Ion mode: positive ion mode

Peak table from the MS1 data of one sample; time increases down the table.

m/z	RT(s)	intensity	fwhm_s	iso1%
503.431	987	1.6e1	5	-
618.611	987	6.7e1	4	-
576.549	987	6.7e1	6	-
540.546	987	4.9e1	6	-
623.637	987	4.8e1	4	-
568.592	988	5.6e1	6	-
676.682	988	5.6e1	4	-
619.594	988	5.0e1	9	-
569.594	988	3.9e1	3	-
539.542	988	3.9e1	14	-
139.994	988	3.0e1	5	-
570.609	988	2.7e1	4	-
217.113	988	2.3e1	5	-
742.704	988	2.3e1	3	-
145.961	988	2.0e1	6	-
678.685	988	5.9e1	9	-
658.633	988	4.5e1	8	-
401.295	988	3.6e1	3	-
510.502	988	3.5e1	8	-
586.542	988	3.5e1	4	-
494.461	988	3.3e1	6	-
484.390	988	2.0e1	4	-
144.986	989	8.1e1	46	-
579.571	989	5.2e1	10	-
146.983	989	3.7e1	5	-
659.635	989	3.5e1	5	-
313.247	989	3.2e1	9	-
521.478	989	2.3e1	3	-
129.989	989	1.5e1	5	-
632.626	989	6.7e1	8	-
690.693	989	4.5e1	12	-
182.194	989	4.5e1	12	-
143.960	989	2.5e1	4	-
615.563	990	4.6e1	6	-
627.557	990	2.9e1	10	-
710.662	990	2.4e1	4	-
424.377	990	2.4e1	4	-
243.891	990	2.0e1	3	-
646.637	990	6.0e1	9	-
642.606	990	4.2e1	10	-
597.610	990	3.5e1	4	-
558.516	990	2.7e1	4	-
407.354	990	1.8e1	8	-
488.408	990	1.5e1	5	-
590.578	991	5.9e1	5	-
550.542	991	5.8e1	7	-
617.590	991	4.5e1	4	-
704.707	991	3.5e1	4	-
679.682	991	3.2e1	4	-
505.436	991	1.8e1	5	-
371.314	991	1.5e1	5	-
637.642	991	5.1e1	7	-
635.625	991	4.8e1	8	-
103.958	991	3.2e1	15	-
570.485	991	2.5e1	7	-
380.344	991	2.3e1	4	-
706.523	991	1.9e1	7	-
170.098	991	1.6e1	3	-
554.560	992	6.0e1	4	-
645.602	992	3.7e1	7	-
669.614	992	3.1e1	5	-
559.509	992	3.1e1	5	-
660.650	992	6.6e1	9	-
616.575	992	5.0e1	5	-
551.539	992	3.5e1	5	-
545.484	992	2.4e1	6	-
478.435	992	1.7e1	6	-
762.728	992	1.5e1	4	-
554.570	993	5.9e1	12	-
575.528	993	3.7e1	4	-
357.271	993	3.3e1	5	-
443.340	993	2.8e1	5	-
511.508	993	2.3e1	8	-
339.357	993	1.7e1	4	-
463.393	993	1.6e1	5	-
490.441	993	1.5e1	5	-
618.599	993	7.0e1	8	-
619.606	993	5.5e1	8	-
537.527	993	4.6e1	4	-
508.485	993	3.2e1	3	-
533.489	993	2.9e1	7	-
601.538	993	2.8e1	5	-
468.408	993	1.9e1	6	-
613.189	993	1.7e1	4	-
582.596	994	7.4e1	6	-
607.600	994	5.8e1	13	-
605.591	994	5.1e1	3	-
565.560	994	4.7e1	4	-
406.341	994	4.1e1	4	-
534.504	994	4.1e1	10	-
684.642	994	3.6e1	8	-
718.726	994	3.5e1	5	-
546.489	994	3.3e1	5	-
599.536	994	3.3e1	4	-
559.499	994	2.9e1	4	-
751.534	994	2.1e1	5	-
728.719	994	2.0e1	4	-
638.233	994	1.6e1	7	-
144.987	994	8.0e1	33	-
576.556	994	5.3e1	4	-
678.697	994	5.2e1	6	-
660.654	994	4.7e1	7	-
617.581	994	4.0e1	5	-
514.538	994	2.0e1	2	-
639.529	994	1.9e1	7	-
541.564	994	1.7e1	6	-
634.632	995	8.0e1	17	-
610.200	995	6.1e1	6	-
672.639	995	5.4e1	12	-
549.518	995	4.3e1	4	-
659.625	995	4.2e1	3	-
563.532	995	4.1e1	6	-
589.548	995	3.7e1	4	-
586.534	995	3.4e1	9	-
520.488	995	2.5e1	4	-
385.290	995	2.3e1	4	-
273.168	995	1.8e1	5	-
608.625	995	7.1e1	7	-
550.532	995	5.8e1	4	-
567.571	995	4.6e1	5	-
601.553	995	3.3e1	4	-
102.130	995	3.3e1	20	-
677.655	995	3.1e1	4	-
496.478	995	3.1e1	3	-
584.619	995	2.5e1	7	-
487.380	995	2.4e1	5	-
384.355	995	1.5e1	3	-
593.585	996	6.2e1	9	-
624.641	996	5.6e1	8	-
609.616	996	5.1e1	4	-
639.633	996	2.9e1	4	-
489.409	996	2.3e1	3	-
139.993	996	2.0e1	5	-
493.435	996	1.5e1	6	-
631.589	996	5.4e1	4	-
663.661	996	4.5e1	10	-
688.677	996	3.5e1	4	-
625.660	996	3.2e1	7	-
716.705	996	3.1e1	4	-
529.434	996	2.8e1	7	-
102.092	996	2.6e1	6	-
569.605	996	2.1e1	5	-
660.641	997	5.4e1	6	-
616.589	997	5.3e1	7	-
399.323	997	3.1e1	12	-
597.623	997	2.4e1	5	-
570.470	997	2.2e1	5	-
517.467	997	1.6e1	6	-
644.612	998	5.5e1	9	-
602.564	998	4.9e1	4	-
551.538	998	4.5e1	10	-
724.698	998	2.2e1	5	-
541.556	998	1.9e1	3	-
112.017	998	1.8e1	11	-
577.555	998	4.5e1	5	-
561.515	998	3.9e1	6	-
655.601	998	3.2e1	4	-
496.488	998	2.9e1	4	-
112.088	998	1.5e1	9	-
619.600	999	5.9e1	5	-
647.628	999	4.8e1	9	-
643.588	999	3.9e1	4	-
651.660	999	3.8e1	10	-
496.499	999	2.8e1	5	-
485.391	999	2.8e1	6	-
217.108	999	2.7e1	11	-
480.454	999	2.6e1	8	-
618.607	999	6.0e1	3	-
589.553	999	4.6e1	9	-
690.685	999	4.5e1	9	-
688.664	999	3.7e1	5	-
555.570	999	2.9e1	8	-
726.710	999	1.8e1	4	-
338.354	1000	4.9e1	4	-
526.535	1000	3.8e1	8	-
313.241	1000	3.2e1	9	-
533.393	1000	1.9e1	5	-
578.575	1000	6.7e1	3	-
600.546	1001	4.2e1	9	-
494.479	1001	2.3e1	5	-
113.134	1001	1.8e1	4	-
634.642	1002	6.5e1	5	-
542.571	1002	2.5e1	6	-
484.498	1002	2.1e1	7	-
489.362	1002	2.0e1	3	-
527.544	1002	1.7e1	8	-
620.621	1002	7.5e1	8	-
429.332	1002	2.9e1	4	-
706.736	1002	2.2e1	3	-
395.309	1002	1.7e1	3	-
646.639	1003	6.2e1	6	-
676.672	1003	5.5e1	9	-
632.619	1003	5.3e1	3	-
357.264	1003	3.8e1	15	-
656.620	1003	3.8e1	7	-
704.697	1003	3.6e1	7	-
510.500	1003	3.3e1	5	-
677.683	1003	3.1e1	7	-
641.596	1003	2.9e1	6	-
558.515	1003	2.6e1	5	-
